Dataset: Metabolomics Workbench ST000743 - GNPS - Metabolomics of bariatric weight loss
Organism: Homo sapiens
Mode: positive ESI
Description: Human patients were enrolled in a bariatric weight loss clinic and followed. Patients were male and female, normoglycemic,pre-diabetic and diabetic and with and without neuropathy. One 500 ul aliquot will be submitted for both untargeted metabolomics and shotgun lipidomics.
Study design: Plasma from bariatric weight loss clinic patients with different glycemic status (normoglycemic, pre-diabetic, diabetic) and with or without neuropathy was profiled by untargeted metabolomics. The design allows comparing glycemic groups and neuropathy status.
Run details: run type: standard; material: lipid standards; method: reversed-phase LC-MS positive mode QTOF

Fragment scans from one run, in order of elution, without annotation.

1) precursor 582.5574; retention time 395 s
59.0617,0.293
165.0900,0.235
253.1037,0.437
302.1468,0.504
303.1537,0.399
473.3737,0.324
491.3773,0.558
547.4495,1.000
565.4376,0.454
565.4726,0.272

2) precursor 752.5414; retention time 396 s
579.5350,1.000
580.5408,0.252
717.3068,0.044
752.5382,0.469

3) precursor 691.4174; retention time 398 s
301.1406,0.302
413.2650,1.000
691.4170,0.394

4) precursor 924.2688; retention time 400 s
281.0511,0.058
341.0173,0.073
355.0700,0.240
371.1011,0.268
429.0882,0.221
445.1195,0.177
503.1067,0.036
519.1383,0.037
889.2319,0.167
924.2685,1.000

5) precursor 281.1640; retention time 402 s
149.0231,0.549
150.0264,0.785
151.0280,1.000
206.0885,0.073
207.0907,0.173
281.1655,0.256

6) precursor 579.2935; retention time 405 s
301.1403,1.000
579.2921,0.214

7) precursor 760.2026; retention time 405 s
184.0722,0.037
223.0619,0.049
266.9983,0.039
281.0519,0.074
297.0822,0.034
355.0702,0.272
371.0999,0.346
429.0882,0.075
445.1155,0.034
760.1992,1.000

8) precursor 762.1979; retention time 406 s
184.0731,0.052
223.0604,0.035
281.0519,0.046
355.0667,0.098
356.0720,0.042
357.0675,0.071
371.0970,0.150
372.1038,0.062
373.0952,0.131
762.1991,1.000

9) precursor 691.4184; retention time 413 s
301.1411,0.315
413.2661,1.000
691.4182,0.386

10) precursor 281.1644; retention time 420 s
149.0229,0.532
150.0261,0.788
151.0277,1.000
206.0881,0.085
207.0909,0.206
281.1650,0.262

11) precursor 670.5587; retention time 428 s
118.1208,0.126
119.0282,0.855
119.0815,0.069
264.2659,0.207
265.2767,0.103
495.4330,0.109
534.5274,0.065
535.5226,0.233
535.5455,0.126
670.5609,1.000

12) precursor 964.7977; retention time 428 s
413.2629,0.191
574.5156,1.000
964.7916,0.619

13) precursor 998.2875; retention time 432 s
281.0513,0.051
341.0174,0.050
355.0702,0.157
371.1015,0.199
429.0882,0.143
445.1200,0.136
503.1071,0.076
519.1378,0.026
963.2499,0.140
998.2886,1.000

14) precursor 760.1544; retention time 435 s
492.3430,0.043
506.2587,0.058
579.5317,1.000
717.4520,0.068
717.4937,0.068
739.0380,0.052

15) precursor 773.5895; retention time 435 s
184.0724,0.130
579.5375,0.048
601.5176,0.058
725.5141,0.098
762.5995,1.000
773.5807,0.206

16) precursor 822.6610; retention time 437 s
184.0731,0.078
580.5370,0.043
721.5583,0.042
763.6040,0.136
764.6061,1.000
822.6610,0.346

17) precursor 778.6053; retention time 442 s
579.5334,0.400
720.5522,0.265
743.6254,0.033
778.6056,1.000

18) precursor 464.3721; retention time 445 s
74.0978,0.523
149.0231,0.026
343.0193,0.051
382.4079,0.131
429.0905,0.022
447.1164,0.092
447.1506,0.029
464.3750,1.000

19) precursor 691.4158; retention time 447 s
301.1411,0.302
413.2664,1.000
691.4174,0.375

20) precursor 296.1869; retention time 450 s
149.0225,1.000
205.0843,0.205
279.1566,0.284

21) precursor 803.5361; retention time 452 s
413.2657,1.000
685.4341,0.079
743.4564,0.206
750.4705,0.044
803.5423,0.823

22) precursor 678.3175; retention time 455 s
133.0857,0.050
291.2363,0.049
579.5233,0.069
580.5173,0.102
580.5412,1.000
617.9200,0.108
661.4556,0.360
663.4500,0.074

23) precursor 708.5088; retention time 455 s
495.2661,0.071
551.3278,0.114
607.3894,0.196
663.4490,0.499
708.5102,1.000

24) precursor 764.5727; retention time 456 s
102.1283,0.170
184.0740,0.020
495.2620,0.010
551.3297,0.018
579.5334,0.216
607.3920,0.025
663.4521,0.103
764.5712,1.000

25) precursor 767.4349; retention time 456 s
102.1283,0.086
581.5447,0.043
582.5391,0.063
610.4027,0.042
663.4589,0.042
665.4678,0.053
666.4469,0.048
666.4808,0.048
685.4369,1.000
767.4418,0.409

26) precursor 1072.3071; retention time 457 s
281.0500,0.038
341.0168,0.028
355.0699,0.125
371.1006,0.132
429.0886,0.092
445.1223,0.098
503.1028,0.040
519.1383,0.022
1037.2603,0.112
1072.3077,1.000

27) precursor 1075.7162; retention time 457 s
413.2636,0.131
685.4329,0.864
1075.7087,1.000

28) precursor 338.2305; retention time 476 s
59.0625,1.000
60.0659,0.167
60.0829,0.192
149.0250,0.080
279.1587,0.048
280.1042,0.052
321.3143,0.047

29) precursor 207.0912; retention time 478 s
81.0701,0.062
119.0266,0.075
130.0760,0.156
148.1089,0.584
149.0215,0.084
150.0290,0.867
151.0182,0.253
151.0266,0.561
165.9624,1.000
190.1198,0.189

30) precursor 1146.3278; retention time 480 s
281.0505,0.024
341.0172,0.025
355.0684,0.103
371.0996,0.108
429.0884,0.088
445.1187,0.077
503.1043,0.031
519.1382,0.018
1111.2819,0.115
1146.3265,1.000
